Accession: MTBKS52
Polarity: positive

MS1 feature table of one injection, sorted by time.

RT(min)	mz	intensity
8.91	137.992	7.6e0
8.92	101.508	6.1e0
8.92	142.958	5.5e0
8.93	115.964	2.4e1
8.95	117.962	1.7e1
8.95	111.520	1.6e1
8.95	114.969	1.1e1
8.95	163.988	7.0e0
8.96	117.957	1.3e1
8.96	165.987	1.2e1
8.96	158.001	2.7e1
8.97	113.015	1.1e1
8.98	127.966	6.3e0
8.99	186.958	5.3e1
9.00	297.243	1.1e1
9.00	101.076	5.1e0
9.01	139.989	2.2e1
9.01	145.929	1.6e1
9.01	140.955	7.6e0
9.02	114.979	7.1e0
9.03	153.983	1.2e1
9.04	279.234	2.4e1
9.04	241.886	2.0e1
9.04	112.959	1.6e1
9.04	100.010	6.1e0
9.07	154.993	2.4e1
9.07	112.512	7.0e0
9.07	112.517	1.5e1
9.07	391.289	6.1e0
9.09	486.096	3.8e1
9.09	171.989	1.2e1
9.09	337.278	7.1e0
9.10	389.183	3.4e1
9.10	222.051	8.1e0
9.11	466.217	4.8e1
9.11	115.967	2.5e1
9.12	419.222	3.9e1
9.12	369.163	2.1e1
9.12	221.048	1.0e1
9.12	143.039	8.2e0
9.12	426.151	7.1e0
9.12	101.510	6.1e0
9.13	434.244	1.3e1
9.13	117.961	7.1e0
9.14	486.089	3.5e1
9.14	411.158	5.1e0
9.15	158.001	2.6e1
9.15	147.063	1.8e1
9.15	366.050	1.7e1
9.15	484.103	6.1e0
9.16	281.100	3.9e1
9.16	425.135	3.5e1
9.16	791.366	1.9e1
9.16	323.045	1.0e1
9.17	487.099	2.0e1
9.17	796.335	1.1e1
9.17	192.995	5.1e0
9.18	288.292	1.5e1
9.19	111.983	2.3e1
9.20	154.989	1.8e1
9.21	130.007	1.9e1
9.22	139.987	2.6e1
9.22	144.982	8.1e0
9.23	110.018	3.5e1
9.23	145.929	1.3e1
9.24	186.955	4.9e1
9.25	143.960	1.5e1
9.26	388.180	1.3e1
9.27	100.509	2.6e1
9.29	165.985	7.1e0
9.31	102.095	5.1e0
9.32	154.992	2.7e1
9.33	275.883	5.1e0
9.34	179.105	5.1e0
9.34	115.965	2.4e1
9.34	303.890	9.1e0
9.36	139.987	1.6e1
9.37	112.960	1.8e1
9.39	153.981	1.0e1
9.39	110.970	6.1e0
9.41	337.269	6.1e0
9.42	111.985	2.4e1
9.42	112.516	1.1e1
9.43	143.957	2.2e1
9.45	199.985	7.1e0
9.45	114.967	7.1e0
9.46	158.005	2.9e1
9.46	113.016	1.0e1
9.46	145.925	9.8e0
9.47	111.518	1.6e1
9.48	165.989	7.1e0
9.49	139.033	6.1e0
9.50	112.516	1.0e1
9.50	101.070	7.1e0
9.50	139.985	2.7e1
9.51	186.956	5.0e1
9.51	165.982	7.1e0
9.52	158.000	2.5e1
9.52	130.009	1.8e1
9.54	112.963	1.6e1
